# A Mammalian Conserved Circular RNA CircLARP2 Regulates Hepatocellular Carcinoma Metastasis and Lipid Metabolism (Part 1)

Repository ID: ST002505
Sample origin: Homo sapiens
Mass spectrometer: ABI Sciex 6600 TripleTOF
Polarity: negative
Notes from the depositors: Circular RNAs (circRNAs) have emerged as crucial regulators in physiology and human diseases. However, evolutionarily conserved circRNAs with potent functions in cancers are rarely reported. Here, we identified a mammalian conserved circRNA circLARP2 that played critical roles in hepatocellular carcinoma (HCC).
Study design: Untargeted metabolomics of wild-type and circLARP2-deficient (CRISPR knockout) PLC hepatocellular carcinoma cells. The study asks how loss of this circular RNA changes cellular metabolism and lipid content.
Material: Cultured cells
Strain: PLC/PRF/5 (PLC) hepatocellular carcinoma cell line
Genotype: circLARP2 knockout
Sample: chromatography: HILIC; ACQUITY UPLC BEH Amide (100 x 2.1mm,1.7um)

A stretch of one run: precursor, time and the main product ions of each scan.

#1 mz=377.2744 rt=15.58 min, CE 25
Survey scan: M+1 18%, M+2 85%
            mz  Abundance (%)
      172.9399             29
      170.1085             21
      112.9850             38
      104.9532            100

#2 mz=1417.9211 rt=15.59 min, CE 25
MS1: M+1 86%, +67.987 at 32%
            mz  Abundance (%)
     1417.9171             47
     1108.8507              6
      853.4495              8
      827.4284             30
      801.4137              7
      415.2279             19
      389.2110             15
      340.3958              5
      279.2336             98
      265.1094              5
      253.2181            100
      152.9953             28
      120.1229              5
       78.9585              9

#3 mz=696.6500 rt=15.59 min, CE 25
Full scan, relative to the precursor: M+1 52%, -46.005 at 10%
            mz  Abundance (%)
      650.6473            100
      145.3667              9
      112.3373              9
       81.6677             10

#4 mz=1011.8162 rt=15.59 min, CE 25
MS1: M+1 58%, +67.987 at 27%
            mz  Abundance (%)
      951.7928            100
      928.9677              9
      873.1705              8
      729.8716              9
      696.1950             11
      669.5384             63
      599.3102              9
      591.9021              8
      301.9046             19
      281.2501             85
      168.0430             26
      112.9852             16
       78.9582             10
       77.0840              9

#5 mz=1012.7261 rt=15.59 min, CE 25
            mz  Abundance (%)
      952.7979             81
      797.5891             10
      670.5440             35
      669.5383             16
      431.3988              8
      282.2520             13
      281.2481             39
      217.9866              8
      188.1062              8
      168.0432             18
      112.9850            100

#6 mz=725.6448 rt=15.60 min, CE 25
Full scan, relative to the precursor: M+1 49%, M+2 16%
            mz  Abundance (%)
      423.8047             33
      301.9491            100
      205.2055             32
      118.0920             26

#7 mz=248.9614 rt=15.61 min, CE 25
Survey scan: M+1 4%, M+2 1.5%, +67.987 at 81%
            mz  Abundance (%)
      180.9103              3
      112.9849            100

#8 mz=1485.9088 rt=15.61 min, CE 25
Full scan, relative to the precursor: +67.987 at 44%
            mz  Abundance (%)
     1475.3245             15
     1417.9269             78
     1238.6060             17
      827.4355             28
      757.6689             15
      389.2087             20
      375.3936             12
      307.2222             15
      279.2351             75
      254.9471             14
      253.2179            100
      215.7585             19
      152.9956             39

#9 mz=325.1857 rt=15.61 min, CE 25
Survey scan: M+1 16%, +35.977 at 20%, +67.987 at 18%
            mz  Abundance (%)
      325.1851            100
      279.8560              3
      215.2234              4
      215.2031              4
      189.0081             23
      174.9557              3
      146.9600              3
      126.0504              2
      121.9435              2
      104.9527              3

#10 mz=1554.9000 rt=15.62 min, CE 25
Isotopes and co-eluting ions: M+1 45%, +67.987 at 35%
            mz  Abundance (%)
     1418.9084            100
     1118.0264             60
      631.4519             52
      279.2349             89
      253.2179             99
      232.1971             58
      231.9330             51
      217.8132             56
      211.9189             51
       88.7121             50

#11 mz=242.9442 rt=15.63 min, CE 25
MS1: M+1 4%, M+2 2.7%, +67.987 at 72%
            mz  Abundance (%)
      174.9559            100
      146.9608             27

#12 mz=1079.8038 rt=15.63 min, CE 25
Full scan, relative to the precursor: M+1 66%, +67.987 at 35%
            mz  Abundance (%)
      951.7982              6
      685.8419              4
      685.3639              4
      215.9590              4
      125.8531              4
      112.9849            100

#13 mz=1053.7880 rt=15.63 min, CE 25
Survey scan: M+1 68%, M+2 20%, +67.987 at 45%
            mz  Abundance (%)
      925.7932              6
      698.4487              4
      419.1689              4
      396.3222              5
      172.9637              4
      163.1853              4
      149.0667              4
      112.9849            100

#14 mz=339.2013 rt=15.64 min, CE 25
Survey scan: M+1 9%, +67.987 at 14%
            mz  Abundance (%)
      339.2008            100
      203.9382              5
      150.1961              3

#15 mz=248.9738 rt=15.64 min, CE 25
            mz  Abundance (%)
      248.9739             93
      180.9733              3
      180.9100              3
      112.9849            100

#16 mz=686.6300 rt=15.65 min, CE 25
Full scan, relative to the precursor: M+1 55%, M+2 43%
            mz  Abundance (%)
      278.9172             69
      227.1725             50
      214.4313            100
      109.2104             50

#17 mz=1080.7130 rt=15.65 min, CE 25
            mz  Abundance (%)
      407.0240              3
      394.3852              3
      194.6931              2
      157.3795              3
      112.9849            100
       83.7063              2

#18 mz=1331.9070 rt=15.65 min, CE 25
            mz  Abundance (%)
     1331.9181             15
      896.3932             12
      839.1182             13
      617.4194             14
      407.2172             11
      389.2105             38
      281.2477             10
      267.2344             29
      253.2187            100
      241.2175             13
      227.2021             23
      152.9957             41
       78.9580             18

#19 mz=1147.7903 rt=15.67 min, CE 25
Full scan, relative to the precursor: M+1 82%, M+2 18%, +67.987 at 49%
            mz  Abundance (%)
     1044.4285              5
      879.7933              6
      490.3731              5
      281.2484              5
      235.9844              4
      180.9722              7
      163.1477              5
      112.9849            100

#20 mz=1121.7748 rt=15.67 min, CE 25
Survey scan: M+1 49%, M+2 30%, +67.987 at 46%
            mz  Abundance (%)
     1100.4551             11
     1080.0679             10
      993.6048             10
      399.6884             11
      335.4143              9
      311.7686             11
      309.1469              9
      299.8560             10
      259.8033             11
      245.7691              8
      180.9737             15
      112.9850            100

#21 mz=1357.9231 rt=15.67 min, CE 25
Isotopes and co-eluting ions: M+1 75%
            mz  Abundance (%)
      707.8123              3
      657.4525             17
      643.4406             16
      407.2210             12
      403.2283              6
      389.2117             36
      281.2492              5
      267.2339             23
      253.2182            100
      250.0607              3
      152.9953             35
       96.9690              4
       78.9581             21

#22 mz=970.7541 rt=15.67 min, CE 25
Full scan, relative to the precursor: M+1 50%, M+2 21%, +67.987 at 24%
            mz  Abundance (%)
      910.7269             52
      630.2034             23
      421.4060             58
      281.2489            100
      281.1505             17
      216.9370             26
      112.9850             20
      104.0394             17
       76.0357             16

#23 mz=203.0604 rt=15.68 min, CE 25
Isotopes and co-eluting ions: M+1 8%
            mz  Abundance (%)
      203.0602             30
      201.0440              3
      175.0644              2
      161.0130            100
      160.9773              3
      160.8926              6
      158.9967              6
      156.9987              5
      118.9659             11
      115.9196              3
      114.9380             10
       99.9252              3

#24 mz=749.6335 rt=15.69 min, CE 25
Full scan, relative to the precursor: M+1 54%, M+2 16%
            mz  Abundance (%)
      310.6048            100
      155.9047             91
      152.8151            100
       85.2138             83

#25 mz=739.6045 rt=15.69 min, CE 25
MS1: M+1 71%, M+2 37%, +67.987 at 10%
            mz  Abundance (%)
      693.6647             89
      393.0603             81
      342.9165             81
      249.9555             94
      217.8757            100

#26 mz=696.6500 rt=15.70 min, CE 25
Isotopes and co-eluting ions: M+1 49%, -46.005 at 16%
            mz  Abundance (%)
      650.6470            100
      439.1658              8
      404.7449             13
      392.3935             10
      367.3605              9

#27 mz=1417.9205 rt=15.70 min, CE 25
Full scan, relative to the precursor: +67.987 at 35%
            mz  Abundance (%)
     1417.9269             47
     1059.0243              7
      853.4381             12
      827.4269             17
      801.4150             16
      415.2285             12
      413.2177              7
      389.2108             25
      301.9033             10
      281.2495              8
      279.2336             54
      253.2185            100
      152.9951             32
       78.9582             12

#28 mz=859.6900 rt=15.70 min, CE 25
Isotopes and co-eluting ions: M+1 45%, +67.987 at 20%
            mz  Abundance (%)
      799.6731            100
      397.3604              5
      396.3947              6
      256.2365              7
      255.2340             11
      168.0434             19
       95.9991              5
       78.9582              5

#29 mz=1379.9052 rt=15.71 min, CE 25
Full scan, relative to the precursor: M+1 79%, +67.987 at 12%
            mz  Abundance (%)
     1379.8901             36
     1157.9052              7
      844.0892              8
      815.4272             19
      801.4114             15
      530.1594              7
      389.2122             16
      301.9488             14
      267.2350             25
      253.2184            100
      238.1832              7
      216.7786              7
      152.9957             22
      138.9374              8

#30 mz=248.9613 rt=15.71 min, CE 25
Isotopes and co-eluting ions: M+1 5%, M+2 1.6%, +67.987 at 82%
            mz  Abundance (%)
      180.9730              3
      180.9099              3
      112.9849            100

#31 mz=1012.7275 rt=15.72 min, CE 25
            mz  Abundance (%)
      952.7964            100
      951.8026              4
      670.5429             34
      669.5384             16
      668.5281             21
      667.5211             14
      284.2689              6
      283.2657             19
      282.2533             13
      281.2495             33
      169.0469              3
      168.0430             29
      112.9849             48
       78.9581             11

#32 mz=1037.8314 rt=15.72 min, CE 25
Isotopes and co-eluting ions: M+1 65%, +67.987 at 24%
            mz  Abundance (%)
      977.8048            100
      695.5559             63
      669.5378             22
      307.2680             30
      301.9519             50
      281.2508             62
      180.7941             21
      168.0428             47
      112.9854             19

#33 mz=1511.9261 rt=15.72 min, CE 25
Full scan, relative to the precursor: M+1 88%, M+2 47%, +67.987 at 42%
            mz  Abundance (%)
     1443.9409             77
      390.6302             23
      385.7452             26
      297.2459             23
      290.5781             23
      279.2342            100
      253.2179             60
      213.9783             40
      127.7634             29

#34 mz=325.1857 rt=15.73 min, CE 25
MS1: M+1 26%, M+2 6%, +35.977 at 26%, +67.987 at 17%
            mz  Abundance (%)
      325.1851            100
      256.9531              2
      217.2557              3
      189.0083             21
      152.9012              2
      146.9614              3
      144.9037              2
      104.9530              4
      100.9242              2

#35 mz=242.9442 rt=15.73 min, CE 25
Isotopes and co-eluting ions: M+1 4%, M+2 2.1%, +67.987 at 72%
            mz  Abundance (%)
      174.9559            100
      146.9608             25

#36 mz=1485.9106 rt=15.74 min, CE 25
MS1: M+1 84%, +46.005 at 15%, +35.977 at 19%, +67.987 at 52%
            mz  Abundance (%)
      279.2339             34
      263.9265             23
      253.2176            100
      226.2464             23
       80.0417             31

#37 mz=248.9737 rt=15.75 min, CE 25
            mz  Abundance (%)
      248.9740             86
      180.9733              3
      180.9096              3
      112.9849            100

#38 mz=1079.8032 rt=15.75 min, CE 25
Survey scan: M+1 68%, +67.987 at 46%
            mz  Abundance (%)
      951.7811              4
      737.5211              4
      602.7820              5
      214.0222             14
      128.8297              5
      112.9849            100
      101.0533              4

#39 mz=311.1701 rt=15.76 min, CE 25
            mz  Abundance (%)
      311.1695             26
      242.9438              3
      174.9559            100
      146.9607              9

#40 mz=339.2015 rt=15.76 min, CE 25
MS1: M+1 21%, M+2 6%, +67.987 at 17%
            mz  Abundance (%)
      339.2008            100
      203.9367              6
      202.9646              4
      112.9847              3

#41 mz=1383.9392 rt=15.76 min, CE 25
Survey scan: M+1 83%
            mz  Abundance (%)
     1383.9272             18
      669.4539             13
      657.4542             14
      643.4405              8
      433.2408              9
      415.2258             19
      407.2244             10
      389.2116             32
      301.9042             10
      279.2343             55
      267.2339             43
      253.2180            100
      152.9955             57
       78.9582             35

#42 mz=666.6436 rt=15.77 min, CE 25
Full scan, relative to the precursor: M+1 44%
            mz  Abundance (%)
      410.7589             45
      221.3627             41
      215.6546            100
      211.9159             46
      100.7345             47
      100.5201             43

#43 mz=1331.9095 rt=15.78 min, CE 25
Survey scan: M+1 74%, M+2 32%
            mz  Abundance (%)
     1026.6759             28
      874.5251             29
      713.3491             28
      502.6113             27
      253.2178            100
      152.9952             46
      138.8445             21

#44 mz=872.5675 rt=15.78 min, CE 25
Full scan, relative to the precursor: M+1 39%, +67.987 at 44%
            mz  Abundance (%)
      700.7682             18
      501.9062             16
      452.9149             14
      281.2501             18
      112.9848            100

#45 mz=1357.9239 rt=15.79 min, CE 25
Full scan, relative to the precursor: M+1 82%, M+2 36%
            mz  Abundance (%)
     1357.9402             14
      657.4531             14
      643.4351             19
      421.2365              4
      407.2236             14
      403.2279              9
      389.2116             31
      281.2485              6
      279.2349             10
      267.2337             29
      253.2179            100
      227.2033              5
      152.9955             49
       78.9581             30

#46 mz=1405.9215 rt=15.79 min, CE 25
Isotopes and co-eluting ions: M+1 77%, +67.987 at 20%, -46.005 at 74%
            mz  Abundance (%)
     1405.9178             53
      827.4308             18
      815.4338             15
      415.2302              9
      389.2136             19
      279.2351             42
      267.2332             41
      253.2180            100
      233.8432              7
      152.9956             25
      144.9076              8

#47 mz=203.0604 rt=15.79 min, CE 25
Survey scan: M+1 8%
            mz  Abundance (%)
      203.0603             26
      175.0643              2
      161.0129            100
      160.8923              6
      158.9971              5
      156.9988              8
      118.9656              9
      115.9201              3
      114.9377             10
       99.9250              3

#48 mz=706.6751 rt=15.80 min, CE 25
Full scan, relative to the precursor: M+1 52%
            mz  Abundance (%)
      384.5653             92
      209.3128             90
      166.8643             83
      146.6590             92
      103.9231             86
       94.3934            100

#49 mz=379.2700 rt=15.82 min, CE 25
            mz  Abundance (%)
      311.1693              6
      301.9485              2
      242.9441             16
      174.9559            100
      146.9613              4

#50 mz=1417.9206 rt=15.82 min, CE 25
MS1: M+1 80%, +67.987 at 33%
            mz  Abundance (%)
     1417.9237             47
      827.4382             17
      477.5336             17
      474.6930             15
      279.2346             41
      253.2178            100
      216.9516             16
      152.9949             22
      121.1316             12

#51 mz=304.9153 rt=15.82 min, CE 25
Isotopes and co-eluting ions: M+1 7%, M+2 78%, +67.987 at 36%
            mz  Abundance (%)
      304.9146              4
      174.9559            100
      146.9608             17

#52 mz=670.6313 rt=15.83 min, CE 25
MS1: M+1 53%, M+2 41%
            mz  Abundance (%)
      384.7948             38
      254.2918             48
      226.4139             34
      215.1737            100
      112.6444             40
       88.1667             37
       84.3076             41
       81.1810             45
       78.5309             38

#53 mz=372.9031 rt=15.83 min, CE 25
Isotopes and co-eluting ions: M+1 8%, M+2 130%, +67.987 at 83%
            mz  Abundance (%)
      304.9148             48
      301.9510             17
      238.0377              5
      229.2816              6
      199.8737              6
      174.9559            100
      132.0031              5
      112.9850              6

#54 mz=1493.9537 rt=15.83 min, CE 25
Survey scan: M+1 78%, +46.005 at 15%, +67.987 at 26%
            mz  Abundance (%)
     1493.9625             53
     1122.7113             38
      695.1345             28
      552.7141             31
      417.7742             32
      366.3712             27
      281.2495             78
      279.2333            100
      253.2171             91
      229.8301             28
      215.1226             57
      194.8746             29
      189.1705             33
      152.9948             43

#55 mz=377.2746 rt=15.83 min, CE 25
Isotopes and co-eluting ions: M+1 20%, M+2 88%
            mz  Abundance (%)
      336.8518             16
      302.0265             16
      176.9300             15
      174.9185             18
      127.1070             17
      112.9850             18
      104.9532            100

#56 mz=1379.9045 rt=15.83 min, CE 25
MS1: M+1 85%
            mz  Abundance (%)
     1379.9169             38
     1214.7069             26
      995.0544             20
      464.5435             21
      356.9159             21
      267.2337             35
      253.2179            100
      216.8465             21
      152.9944             32

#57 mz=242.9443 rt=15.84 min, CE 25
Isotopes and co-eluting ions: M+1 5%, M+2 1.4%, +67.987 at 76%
            mz  Abundance (%)
      174.9559            100
      146.9608             27

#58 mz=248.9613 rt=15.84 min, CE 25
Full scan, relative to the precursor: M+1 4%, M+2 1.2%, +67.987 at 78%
            mz  Abundance (%)
      180.9129              2
      112.9849            100

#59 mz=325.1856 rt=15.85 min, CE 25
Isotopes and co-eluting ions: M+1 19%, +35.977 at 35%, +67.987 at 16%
            mz  Abundance (%)
      325.1851            100
      301.9004              4
      203.0496              2
      189.0082             22
      152.1718              2
      146.9613              2
      144.9041              3
      104.9530              3
      102.9562              3
       85.0266              2

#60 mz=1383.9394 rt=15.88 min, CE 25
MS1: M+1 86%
            mz  Abundance (%)
     1383.9221             16
      683.4670              7
      669.4538             12
      657.4526             12
      415.2280             17
      407.2206             14
      403.2251              9
      389.2109             34
      281.2492              9
      279.2336             49
      267.2336             35
      253.2181            100
      152.9954             59
       78.9581             33

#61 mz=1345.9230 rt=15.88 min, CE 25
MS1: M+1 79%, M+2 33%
            mz  Abundance (%)
     1345.9296             15
      671.4679             16
      645.4601              4
      643.4353              4
      617.4219             16
      417.2429              6
      407.2215             12
      389.2116             34
      363.1952              9
      281.2498             27
      253.2181            100
      227.2021             29
      152.9954             46
       78.9582             27

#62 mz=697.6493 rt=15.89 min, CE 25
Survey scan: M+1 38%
            mz  Abundance (%)
      456.4439             61
      419.2768             59
      311.6086             58
      304.6381             56
      215.9640            100
      115.6260             52
      105.7457             51
      105.1762             48
       81.6354             61

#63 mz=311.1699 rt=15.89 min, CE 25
            mz  Abundance (%)
      311.1693             27
      267.0307              2
      242.9442              3
      174.9559            100
      146.9607              9

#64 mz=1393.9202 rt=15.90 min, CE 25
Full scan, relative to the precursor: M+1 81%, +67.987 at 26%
            mz  Abundance (%)
     1393.9214             34
      829.4435             18
      801.4114             19
      417.2440              3
      389.2119             22
      301.9483              4
      281.2493             25
      254.9448              3
      253.2180            100
      152.9954             21
       78.9582              5

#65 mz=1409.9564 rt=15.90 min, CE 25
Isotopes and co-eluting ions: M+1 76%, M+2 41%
            mz  Abundance (%)
     1409.9429             17
      683.4728             12
      669.4565             16
      657.4561             10
      433.2365             16
      415.2265             28
      403.2267             15
      389.2113             28
      281.2505             13
      279.2338            100
      267.2341             46
      253.2180             89
      152.9955             72
       78.9582             41

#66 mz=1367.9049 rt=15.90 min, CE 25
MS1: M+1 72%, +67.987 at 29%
            mz  Abundance (%)
     1367.8995             47
     1124.1427              5
      829.4452             13
      801.4083              8
      775.3908             20
      389.2150             19
      363.1948              8
      281.2488             30
      255.2345              6
      254.9441              6
      253.2180            100
      227.2021             31
      152.9953             26
       78.9581              5

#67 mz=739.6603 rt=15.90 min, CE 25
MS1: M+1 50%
            mz  Abundance (%)
      624.7823             66
      301.9045            100
      220.4780             66
      214.6465             53
      109.5489             50
      100.8272             45
       92.9529             59
       88.7160             52

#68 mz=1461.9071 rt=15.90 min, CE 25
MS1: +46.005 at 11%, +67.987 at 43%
            mz  Abundance (%)
     1393.9207             39
      829.4466             19
      801.4146             14
      506.6004              5
      389.2130             25
      281.2482             27
      253.2182            100
      152.9956             22
      145.1201              5
      145.1073              5

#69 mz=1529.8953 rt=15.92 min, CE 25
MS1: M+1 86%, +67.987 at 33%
            mz  Abundance (%)
     1393.9141             58
      829.4522             15
      801.4086             29
      694.0925             14
      389.2092             15
      379.3708             12
      286.2443             12
      281.2494             43
      253.2170            100
      235.5150             13
      190.7643             12
      181.8811             16
      152.9947             24
       79.4682             13

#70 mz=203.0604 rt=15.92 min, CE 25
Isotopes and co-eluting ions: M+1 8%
            mz  Abundance (%)
      203.0602             28
      175.0654              4
      161.0129            100
      160.8925              9
      158.9981              5
      157.0861              3
      156.9990              5
      134.9760              3
      118.9655             11
      116.9390              2
      116.9281              3
      115.9198              4
      114.9380             13
       99.9251              2

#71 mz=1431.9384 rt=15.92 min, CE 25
            mz  Abundance (%)
     1370.2816             37
     1369.9064             31
      403.2246             29
      395.0242             28
      367.2827             31
      321.1337             29
      282.2587             27
      279.2349            100
      277.9402             31
      267.2348             48
      253.2185             91
      225.1474             26
      152.9964             44
      126.8994             24

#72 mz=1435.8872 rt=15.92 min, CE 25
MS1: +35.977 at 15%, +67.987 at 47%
            mz  Abundance (%)
     1367.9232             87
      829.4460             31
      555.4327             21
      425.3533             19
      415.2264             21
      389.2117             27
      281.2499             41
      279.2347             90
      267.2359             25
      253.2178            100
      227.2023             33
      152.9954             81
      135.8898             18
       78.9581             29

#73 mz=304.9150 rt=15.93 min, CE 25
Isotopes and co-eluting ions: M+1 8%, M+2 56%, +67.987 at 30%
            mz  Abundance (%)
      191.8280              2
      174.9559            100
      146.9610             16
      126.9046              2

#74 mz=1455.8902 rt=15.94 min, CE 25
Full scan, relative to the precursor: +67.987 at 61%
            mz  Abundance (%)
     1455.8942             84
     1222.2209             31
     1176.9171             28
     1172.0886             35
      891.4204             78
      881.7926             31
      863.3843             84
      436.9985             87
      418.9887             49
      344.9484            100
      326.9345             45
      288.9205             46
      253.2185             76
      215.8430             28

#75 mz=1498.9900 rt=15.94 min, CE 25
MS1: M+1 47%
            mz  Abundance (%)
     1154.4531             22
      784.5455             21
      527.7133             22
      473.3412             22
      416.2339             23
      282.2531             24
      281.2490             37
      280.2393             23
      279.2336            100
      180.1800             19
      173.1833             24
      152.9956             69
       78.9582             40

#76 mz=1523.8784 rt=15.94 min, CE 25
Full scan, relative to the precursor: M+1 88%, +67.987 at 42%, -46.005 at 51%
            mz  Abundance (%)
     1455.8787             54
      977.3920             71
      677.1795             62
      459.6517             48
      442.8987             54
      440.9720             51
      436.9958             72
      419.3075             50
      412.9336             73
      350.8174             64
      327.8627             51
      215.5769            100
      211.1494             45
      172.5250             45

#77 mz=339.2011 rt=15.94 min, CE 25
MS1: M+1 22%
            mz  Abundance (%)
      339.2010            100
      159.9469              4
      134.1699              4

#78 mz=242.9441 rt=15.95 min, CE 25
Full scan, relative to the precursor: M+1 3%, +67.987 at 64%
            mz  Abundance (%)
      174.9559            100
      146.9608             27

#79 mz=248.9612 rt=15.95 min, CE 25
            mz  Abundance (%)
      180.9729              3
      112.9849            100

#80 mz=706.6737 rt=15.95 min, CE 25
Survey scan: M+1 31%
            mz  Abundance (%)
      706.6779             82
      215.1234            100
      123.0475             56
       99.1091             66
       86.9669             58
       79.8935             59

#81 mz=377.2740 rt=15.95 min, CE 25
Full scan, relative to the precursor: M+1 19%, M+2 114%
            mz  Abundance (%)
      301.9521            100
      184.9960             78
      166.5980             80
      140.5979             87
      122.3766             97
      100.3411             74

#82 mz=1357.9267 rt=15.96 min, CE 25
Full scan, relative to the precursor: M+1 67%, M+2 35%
            mz  Abundance (%)
      563.4513             28
      413.2351             35
      389.2095             35
      253.2186            100
      209.2556             33
      179.8688             27
      152.9960             55
      149.1118             24

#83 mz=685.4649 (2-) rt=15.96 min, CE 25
            mz  Abundance (%)
      399.1697              9
      389.2127             20
      319.2077              8
      301.9026             17
      281.2507             44
      253.2182            100
      222.0505              9
      205.4595              9
      152.9960             12
      125.4301              8
       91.3217              8
       79.6338             10

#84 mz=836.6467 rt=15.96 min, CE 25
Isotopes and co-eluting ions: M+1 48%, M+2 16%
            mz  Abundance (%)
      207.7548             20
      200.1070             20
      158.9749             65
      115.9202            100
      100.9326             25

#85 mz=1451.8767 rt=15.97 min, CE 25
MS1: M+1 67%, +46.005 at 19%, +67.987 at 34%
            mz  Abundance (%)
     1393.9298             34
      901.4610             16
      829.4405             21
      389.2117             16
      312.1384             15
      301.9532             28
      281.2495             26
      253.2189            100
      200.8546             12
      195.0310             14
      152.9957             30
      119.8471             12

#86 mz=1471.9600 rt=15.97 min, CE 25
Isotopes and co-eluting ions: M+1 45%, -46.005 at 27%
            mz  Abundance (%)
     1471.9651             47
      305.3268             24
      281.2485             78
      279.2332             97
      253.2175             88
      215.9727             25
      152.9953            100
       78.9581             55

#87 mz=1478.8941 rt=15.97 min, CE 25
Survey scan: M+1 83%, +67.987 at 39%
            mz  Abundance (%)
     1394.9327             34
     1207.4220             25
      389.2166             21
      281.2495             30
      279.0646             21
      253.2168            100
      215.7723             26

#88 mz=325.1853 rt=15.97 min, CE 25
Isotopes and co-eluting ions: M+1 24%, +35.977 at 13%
            mz  Abundance (%)
      325.1851            100
      301.9022              4
      256.8193              3
      212.1513              3
      189.0075              7
      128.1451              2
       86.0198              2

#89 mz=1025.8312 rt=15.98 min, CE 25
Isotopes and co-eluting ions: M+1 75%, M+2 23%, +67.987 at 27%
            mz  Abundance (%)
      965.8081            100
      669.5384             38
      452.3971             13
      414.4213             12
      297.1888             14
      295.2654             41
      281.2504             19
      214.8842             20
      214.8650             17
      168.0431             33
      122.8579             13

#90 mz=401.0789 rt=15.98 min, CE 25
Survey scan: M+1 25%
            mz  Abundance (%)
      357.0893             92
      331.1112            100
      313.1001             60
      244.9360             16
      240.2769             17
      217.8194             19
      193.2004             15
      187.0495             18
      112.9850             23

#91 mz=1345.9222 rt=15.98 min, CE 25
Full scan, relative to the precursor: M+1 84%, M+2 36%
            mz  Abundance (%)
     1345.9249             17
      671.4684             11
      645.4536             11
      643.4368              9
      617.4224             14
      407.2220             13
      389.2112             34
      363.1962              9
      281.2495             26
      255.2340             15
      253.2180            100
      227.2019             28
      152.9954             51
       78.9582             28
